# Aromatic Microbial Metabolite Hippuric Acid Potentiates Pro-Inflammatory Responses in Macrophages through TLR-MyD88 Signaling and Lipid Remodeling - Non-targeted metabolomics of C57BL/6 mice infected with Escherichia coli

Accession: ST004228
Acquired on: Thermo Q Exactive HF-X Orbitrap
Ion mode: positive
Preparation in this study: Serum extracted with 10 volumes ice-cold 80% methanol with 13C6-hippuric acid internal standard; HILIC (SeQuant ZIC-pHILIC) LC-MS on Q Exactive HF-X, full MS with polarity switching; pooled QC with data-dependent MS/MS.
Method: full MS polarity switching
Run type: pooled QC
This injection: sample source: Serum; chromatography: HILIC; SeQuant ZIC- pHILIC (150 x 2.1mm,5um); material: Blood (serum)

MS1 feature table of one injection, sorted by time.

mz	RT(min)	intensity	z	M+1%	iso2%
258.8916	16.71	1.1e6	-	-	-
280.8735	16.71	5.5e5	-	-	-
412.8737	16.73	8.3e5	-	-	-
434.8557	16.73	7.2e5	-	-	-
456.8377	16.73	4.2e5	-	-	-
239.1395	16.75	2.9e6	-	-	-
128.9538	16.75	9.2e5	-	-	-
212.0900	16.75	3.8e5	-	-	-
390.8916	16.75	3.1e5	-	-	-
440.8636	16.76	4.7e5	-	-	-
59.0607	16.78	2.1e6	-	-	-
144.9825	16.78	1.9e6	-	-	-
264.8995	16.80	4.1e5	-	-	-
220.9356	16.84	3.0e6	-	-	-
242.9176	16.84	1.2e6	-	-	-
61.0400	16.86	1.6e6	-	-	-
122.0815	16.88	6.7e6	-	-	-
88.0760	16.88	5.3e6	-	-	-
594.8458	16.88	4.5e5	-	-	-
194.0850	16.90	6.7e6	-	-	-
396.8997	16.92	1.9e6	-	-	-
91.0545	16.92	1.4e6	-	-	-
114.0917	16.94	7.3e6	-	-	-
149.0238	16.94	6.2e6	-	-	-
124.0972	16.94	1.6e6	-	-	-
418.8817	16.94	8.7e5	-	-	-
212.0908	16.94	5.9e5	-	-	-
176.9671	16.95	3.5e5	-	-	-
156.0772	17.01	1.5e6	-	-	-
212.0990	17.01	1.1e6	-	-	-
195.1233	17.01	6.7e5	-	-	-
176.9681	17.03	3.8e5	-	-	-
239.1065	17.05	3.1e5	-	-	-
152.1285	17.07	3.4e6	-	-	-
61.0400	17.07	1.7e6	-	-	-
438.8560	17.09	2.7e5	-	-	-
572.8639	17.11	7.5e5	-	-	-
124.0972	17.13	1.8e6	-	-	-
176.9753	17.16	3.1e5	-	-	-
59.0607	17.18	2.0e6	-	-	-
118.0866	17.20	5.6e6	-	-	-
88.0760	17.20	5.4e6	-	-	-
214.0913	17.22	3.3e6	-	-	-
212.0897	17.28	6.7e5	-	-	-
176.9670	17.28	3.4e5	-	-	-
59.0607	17.30	2.0e6	-	-	-
122.0815	17.35	6.6e6	-	-	-
239.1395	17.35	4.0e6	-	-	-
144.9826	17.37	1.9e6	1	5	-
176.9760	17.37	3.7e5	-	-	-
88.0760	17.41	5.5e6	-	-	-
550.8820	17.41	9.6e5	-	-	-
212.0900	17.41	5.1e5	-	-	-
114.0918	17.43	6.3e6	-	-	-
374.9177	17.43	2.9e6	-	-	-
59.0607	17.43	1.8e6	-	-	-
61.0400	17.43	1.7e6	-	-	-
280.9942	17.43	8.6e5	-	-	-
213.0953	17.43	4.8e5	-	-	-
574.8275	17.49	2.8e5	-	-	-
124.0972	17.50	1.5e6	-	-	-
176.9759	17.50	3.3e5	-	-	-
396.8879	17.50	3.0e5	-	-	-
171.1132	17.52	4.7e6	-	-	-
152.1285	17.52	2.9e6	-	-	-
144.0660	17.54	3.0e5	-	-	-
129.0913	17.56	5.0e5	-	-	-
158.9611	17.58	8.2e5	-	-	-
217.9983	17.62	1.2e6	-	-	-
176.9672	17.62	3.4e5	-	-	-
726.8474	17.62	2.8e5	-	-	-
114.0917	17.66	7.1e6	-	-	-
149.0237	17.66	6.6e6	-	-	-
88.0759	17.75	5.3e6	-	-	-
172.1336	17.75	2.1e6	-	-	-
394.8921	17.79	4.0e5	-	-	-
59.0607	17.81	1.8e6	-	-	-
123.0407	17.81	1.0e6	-	-	-
88.0760	17.83	5.4e6	-	-	-
171.1132	17.83	4.8e6	-	-	-
239.1395	17.83	4.2e6	-	-	-
214.0913	17.83	3.5e6	-	-	-
130.9669	17.85	3.1e5	-	-	-
144.9825	17.86	1.9e6	-	-	-
212.0897	17.86	6.6e5	-	-	-
176.9675	17.86	3.2e5	-	-	-
152.1285	17.88	2.8e6	-	-	-
61.0400	17.88	1.8e6	-	-	-
118.0866	17.90	5.7e6	-	-	-
59.0607	17.90	1.8e6	-	-	-
122.0815	17.92	6.6e6	-	-	-
239.1396	17.92	4.5e6	-	-	-
214.0914	17.94	3.7e6	-	-	-
149.0238	17.96	6.7e6	-	-	-
171.1133	17.98	4.9e6	-	-	-
176.9763	18.00	3.4e5	-	-	-
88.0760	18.03	5.5e6	-	-	-
149.0238	18.09	7.2e6	-	-	-
122.0815	18.09	7.0e6	-	-	-
172.1336	18.09	2.0e6	-	-	-
